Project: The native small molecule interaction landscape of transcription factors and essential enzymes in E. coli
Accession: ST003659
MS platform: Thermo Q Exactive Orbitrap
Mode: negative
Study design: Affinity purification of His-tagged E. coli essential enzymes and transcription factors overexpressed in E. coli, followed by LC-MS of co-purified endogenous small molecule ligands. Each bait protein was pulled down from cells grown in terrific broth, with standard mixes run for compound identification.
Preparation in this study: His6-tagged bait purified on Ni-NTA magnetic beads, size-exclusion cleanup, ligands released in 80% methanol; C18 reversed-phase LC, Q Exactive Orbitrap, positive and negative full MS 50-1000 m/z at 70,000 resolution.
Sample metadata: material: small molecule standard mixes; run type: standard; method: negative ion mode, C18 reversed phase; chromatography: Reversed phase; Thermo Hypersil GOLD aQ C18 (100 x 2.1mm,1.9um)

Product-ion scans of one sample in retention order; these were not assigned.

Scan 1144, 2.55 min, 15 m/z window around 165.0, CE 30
68.9943:196
72.9917:85
102.9873:77
104.9854:28
108.9360:26
115.0751:1000
116.0784:71
116.9271:309
117.9271:34
118.9649:71
119.0488:103
130.9824:88
132.9803:72
136.9311:143
138.9281:40
142.9238:55
146.9594:33
147.0440:300
148.0474:31
154.9464:43
159.0651:314
160.0684:31
160.8413:84
160.9343:41
162.8379:104
163.0023:26
163.8391:147
164.8358:44
165.0544:101

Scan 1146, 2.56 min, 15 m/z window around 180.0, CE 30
112.9839:22
118.9649:534
125.0958:20
146.9599:1000
147.9636:26
150.9528:37
154.9461:97
172.8292:22
174.9549:70
177.0180:52

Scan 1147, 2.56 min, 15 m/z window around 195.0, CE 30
57.0331:119
61.9869:348
73.0278:175
74.9370:99
85.8740:110
92.4583:98
102.9475:186
107.0363:246
120.0438:102
135.0441:219
139.1114:829
143.8658:107
143.9315:150
146.8624:156
150.9146:458
153.9125:459
155.1064:1000
156.1098:139
160.8409:627
160.9755:141
162.8378:594
164.0315:119
164.8358:151
166.9087:132
168.9252:199
168.9624:247
170.9365:267
170.9983:879
172.8851:194
172.9340:200
176.8945:133
177.9022:192
183.1024:286
190.0166:110
190.9988:170
194.9051:360

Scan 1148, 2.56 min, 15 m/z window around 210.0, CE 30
59.0124:61
79.9557:106
107.0363:228
116.9270:107
118.9646:83
134.9594:77
141.9267:49
142.9237:225
144.0078:304
152.9701:193
158.0362:70
160.9344:101
161.0470:72
162.9540:118
168.9028:72
170.9001:44
170.9984:675
171.1009:44
172.0016:79
172.9934:53
177.9018:243
180.9649:1000
181.9654:205
182.9623:203
183.0104:67
186.9134:155
188.9101:65
194.9978:40
196.9906:93
197.9910:148
202.9966:163
204.0305:157
205.9906:253
206.9959:220
207.0139:75
208.9597:64

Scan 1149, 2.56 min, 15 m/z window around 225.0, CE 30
55.0176:29
87.0074:23
99.0073:490
100.0107:22
107.0363:193
118.9650:27
122.0597:29
134.0234:999
135.0269:97
150.9376:26
161.0469:104
163.0627:1000
164.0660:89
168.9477:27
170.9427:39
176.0702:31
177.9017:53
178.0865:180
178.9318:148
180.9283:57
180.9643:25
182.9535:23
184.8764:42
189.0420:40
194.9042:27
196.9426:553
197.9440:46
198.9378:86
201.0076:61
202.8867:43
204.0657:250
205.0684:30
212.0473:22
222.0766:255
223.0805:54
224.9380:64

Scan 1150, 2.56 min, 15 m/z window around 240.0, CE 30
57.0329:122
79.9558:327
87.0071:218
91.7557:139
93.0330:145
116.9271:693
136.9302:149
139.0752:130
142.9240:230
146.9598:293
150.9145:334
154.9467:127
169.0648:236
172.0389:146
172.8839:119
173.0237:332
174.9553:126
178.9315:139
194.9053:314
194.9268:414
196.9424:538
210.9011:120
210.9586:227
211.0389:782
212.9160:159
212.9359:175
213.0549:817
214.0573:128
215.0226:179
218.9652:112
225.1494:239
228.8695:230
236.0010:233
236.9851:156
239.0342:1000
240.0417:746

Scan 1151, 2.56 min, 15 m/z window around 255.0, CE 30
55.0175:93
65.0018:35
71.0123:32
79.9559:30
84.0440:35
86.0597:222
99.0073:1000
100.0106:47
102.9873:42
112.0390:535
113.0426:28
118.9649:35
119.0488:81
120.9607:29
130.0497:116
130.9824:46
132.9782:27
143.0495:32
146.9600:79
148.9559:29
150.0911:186
174.9552:36
194.9295:34
210.9043:169
211.0387:21
212.9000:127
219.8449:99
221.8418:54
222.9237:21
232.9463:41
238.8989:127
240.8957:42
250.1078:430
251.1110:53
255.0296:21
255.2328:85

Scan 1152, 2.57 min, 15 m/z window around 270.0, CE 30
51.0933:58
56.0256:55
59.0124:63
64.1091:61
67.5419:52
68.2884:50
73.5763:49
79.9557:146
82.6391:85
86.4518:62
87.0074:91
104.9829:107
106.1579:60
108.9040:64
118.9650:353
120.9607:106
130.9823:68
132.9791:87
136.9313:175
138.9273:84
146.9600:1000
164.9259:146
174.9550:518
192.9339:111
213.0558:85
218.3676:66
220.9288:145
241.0498:168
248.9245:256

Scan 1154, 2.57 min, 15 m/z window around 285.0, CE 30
54.4265:48
57.0332:52
59.0122:60
59.8955:50
65.3636:55
72.4041:49
72.9829:59
78.5419:59
79.9558:113
101.2138:64
102.9876:129
106.4427:51
114.1894:57
118.9650:232
120.9605:464
130.9822:482
132.9808:162
136.0154:149
136.9310:90
146.8201:57
146.9600:1000
147.6313:58
148.9561:287
151.0385:99
158.0581:58
158.9777:157
160.2481:70
160.9755:80
163.0629:84
164.3998:51
174.9552:592
183.0109:190
237.2522:66
250.9197:77
283.2651:98
285.0807:403

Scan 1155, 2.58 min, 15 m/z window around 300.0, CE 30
118.9650:165
136.9311:62
138.9282:28
146.9600:1000
147.9636:24
164.9262:55
174.9551:691
175.9588:22
227.0348:38
240.0435:26
241.0499:111
242.0558:25

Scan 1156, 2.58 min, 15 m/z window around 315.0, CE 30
55.0607:223
70.7984:214
81.3942:208
83.7581:226
85.2206:231
90.0271:248
91.7611:286
146.9602:1000
147.2314:228
150.9528:266
174.9560:502
199.1547:238
236.9058:461
253.6731:244
264.8997:250
288.8818:562
290.0896:448
290.8783:806

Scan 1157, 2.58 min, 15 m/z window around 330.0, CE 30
50.0249:318
85.7144:350
87.0074:588
99.0644:371
120.5130:463
129.9656:429
146.9599:655
172.8836:393
186.0075:737
210.9022:475
214.0024:498
255.8752:427
270.8772:461
290.0737:557
306.0669:1000
326.1816:462
328.0242:411

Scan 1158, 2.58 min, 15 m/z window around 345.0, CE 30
51.3646:327
54.3756:288
82.5055:344
87.1757:302
94.5613:319
115.1918:313
152.2680:325
163.0627:432
180.9645:1000
212.3675:367
220.9281:467
250.9740:850
254.1514:380
278.0344:678
282.9324:401
284.9300:465
306.0302:425
310.9274:365

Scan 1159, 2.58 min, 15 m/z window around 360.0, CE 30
55.7554:171
58.9191:183
87.0071:246
91.5794:198
109.2684:229
119.3425:212
146.9599:462
196.9433:453
236.9059:417
248.6027:238
264.1971:257
264.9008:1000
266.9323:226
308.8887:258
326.9027:625

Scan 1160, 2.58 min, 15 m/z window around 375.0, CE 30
54.4280:299
59.9628:261
79.4282:321
86.9470:284
91.7617:270
95.8915:337
100.5847:307
106.0368:301
109.1267:295
125.2073:477
132.1294:286
136.6014:312
146.9601:1000
161.9094:295
167.8082:307
212.9371:389
264.9009:667
265.0714:311
326.9028:361
348.8489:378

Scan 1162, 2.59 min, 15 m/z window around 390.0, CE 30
50.0366:422
51.9861:442
59.6342:482
67.3493:492
86.0950:575
132.9781:653
146.9598:784
148.9557:574
164.5983:547
187.4592:586
206.9468:620
210.9041:1000
211.9954:549
330.8783:646

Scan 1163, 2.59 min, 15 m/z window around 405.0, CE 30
66.9011:202
71.6437:235
74.9753:223
102.2622:221
107.8362:226
120.9608:757
136.9318:320
146.9603:1000
148.9558:956
152.5896:237
165.5557:245
174.9552:634
192.9367:227
218.9972:241
278.9146:731

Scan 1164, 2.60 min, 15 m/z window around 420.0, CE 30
72.6721:275
78.5847:263
91.2345:255
118.9650:316
146.9599:1000
158.0723:310
174.9552:760
179.0702:319
185.1794:345
264.8997:290

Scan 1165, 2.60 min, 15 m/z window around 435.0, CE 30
54.6813:108
55.1671:127
61.2837:144
67.2236:124
117.9901:123
146.9598:797
168.7884:133
174.9555:1000
264.9001:156
306.3820:174
382.8603:210
418.8389:160

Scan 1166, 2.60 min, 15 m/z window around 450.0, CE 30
53.0941:583
53.9121:481
59.6418:491
99.7483:550
104.7036:604
146.9602:986
157.1723:554
174.9556:1000
176.9608:573
226.6091:728
276.8442:575
404.1142:716

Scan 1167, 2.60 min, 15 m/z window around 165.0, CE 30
68.9943:396
72.9917:78
102.9872:74
104.9853:39
115.0751:1000
116.0785:83
116.9271:376
117.9273:35
118.9649:67
119.0488:110
130.9823:104
132.9804:78
136.9310:125
138.9281:49
142.9237:60
146.9600:29
147.0439:285
148.0469:30
154.9464:49
159.0651:365
160.0683:32
160.8409:97
160.9343:50
162.8380:110
163.0026:23
163.8390:138
164.8356:47
165.0545:93

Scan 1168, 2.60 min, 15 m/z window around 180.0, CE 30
112.9840:29
118.9649:600
146.9599:1000
147.9632:29
150.9529:28
154.9462:99
174.8278:21
174.9550:60
177.0182:56

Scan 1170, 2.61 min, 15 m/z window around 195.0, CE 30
57.0331:126
59.0124:147
61.9869:309
73.0283:119
94.9794:195
95.0120:134
99.9244:233
101.6295:134
107.0363:192
116.9267:164
131.0366:139
135.0439:304
139.1116:861
144.8649:215
146.0593:134
146.8628:151
148.0401:164
150.9145:585
153.9128:292
155.1067:859
160.8411:716
160.9756:151
162.8375:702
163.0023:188
164.8350:320
168.9245:155
168.9621:310
170.9365:287
170.9984:1000
172.8850:392
172.9337:123
176.8950:132
177.9024:139
183.1015:253
190.9981:182
194.9056:310

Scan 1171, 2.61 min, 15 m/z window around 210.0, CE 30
59.0123:116
79.9558:82
107.0361:132
116.9271:123
118.9645:56
131.0359:56
134.9593:86
141.9275:50
142.9239:212
144.0076:264
146.9600:49
152.9699:160
153.9707:48
157.8613:42
158.0362:52
160.9343:86
162.9546:104
168.9028:65
170.9983:627
171.1019:41
172.0018:58
172.9935:40
177.9022:170
180.9650:1000
181.9659:186
182.9622:199
183.0112:66
186.9137:125
188.9108:67
196.9899:59
197.9913:80
202.9958:78
204.0294:80
205.9908:132
206.9961:177
208.9599:55

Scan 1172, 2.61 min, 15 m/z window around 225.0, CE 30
55.0174:29
91.7614:28
94.6439:29
99.0073:483
99.9239:26
107.0363:188
118.9650:31
122.3150:26
134.0234:1000
135.0268:67
152.9329:46
161.0471:76
163.0626:925
164.0659:78
168.9470:48
170.9435:34
177.9021:45
178.0857:157
178.9319:240
180.9286:45
184.8758:57
185.8750:32
186.8721:37
187.8719:30
194.9041:60
196.9425:895
197.9436:51
198.9373:138
199.6712:33
201.0072:63
202.8860:52
204.0657:294
205.0698:40
222.0763:318
223.0791:35
224.9389:85

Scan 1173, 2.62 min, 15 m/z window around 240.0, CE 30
59.0122:184
79.9558:239
87.0071:311
93.0329:188
111.0799:186
116.9272:678
130.9825:134
146.9599:276
150.9148:502
153.9128:215
168.9242:189
169.0649:366
171.0440:160
172.0396:157
172.8851:144
173.0230:206
178.9319:204
181.1588:280
194.9053:235
194.9266:326
196.9252:154
196.9425:508
210.9589:252
211.0393:873
212.0436:134
212.8965:151
212.9362:231
213.0551:776
214.0583:170
214.9132:137
225.1492:219
228.8701:207
236.0007:206
236.9872:133
239.0342:1000
240.0406:665

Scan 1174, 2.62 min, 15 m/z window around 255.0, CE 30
55.0174:92
59.0123:62
65.0017:65
79.9559:130
86.0598:159
87.0074:64
99.0073:1000
102.9871:81
104.9828:101
112.0389:494
118.9649:71
119.0489:112
120.9605:99
126.9028:68
130.0495:114
130.9822:66
131.0127:57
143.0491:106
146.9601:167
150.0914:191
154.8977:57
174.0291:63
174.9545:82
210.9042:477
212.8993:376
219.8450:203
220.9288:99
221.8416:107
222.9249:117
230.8671:83
232.9461:70
238.8995:246
240.8954:61
250.1082:318
255.0302:103
255.2324:280

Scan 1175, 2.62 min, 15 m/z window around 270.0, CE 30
51.4107:40
59.0123:40
59.3518:39
63.1932:41
77.1397:47
79.9558:60
87.0071:79
91.7623:67
102.9870:50
118.9647:418
124.3637:51
130.9831:73
132.9788:54
136.9313:188
138.9272:124
146.9599:1000
151.8885:53
164.9266:124
174.9550:610
192.9337:121
211.0401:140
213.0557:95
220.9290:158
222.9229:71
239.0350:106
240.0416:119
241.0490:304
248.9233:263
260.2360:58
269.0461:176

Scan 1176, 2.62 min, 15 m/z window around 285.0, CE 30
65.9531:52
77.6483:67
79.9559:123
118.9649:169
120.9607:338
129.2912:59
130.9823:286
132.9804:151
136.4425:54
146.9600:1000
148.9557:266
158.9776:162
160.9752:101
174.9552:675
183.0116:164
194.9308:98
195.0768:61
222.0754:48
222.9250:69
250.9183:60
269.0914:50
283.2643:134
285.0793:390

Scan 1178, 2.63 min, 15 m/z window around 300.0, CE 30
87.0075:23
118.9649:189
136.9307:89
138.9281:24
146.9600:1000
147.0432:22
147.9634:33
164.9263:68
166.9228:22
174.9549:755
183.0110:21
213.0547:32
220.9290:22
241.0499:136
242.0558:24
267.0192:27
299.0974:21
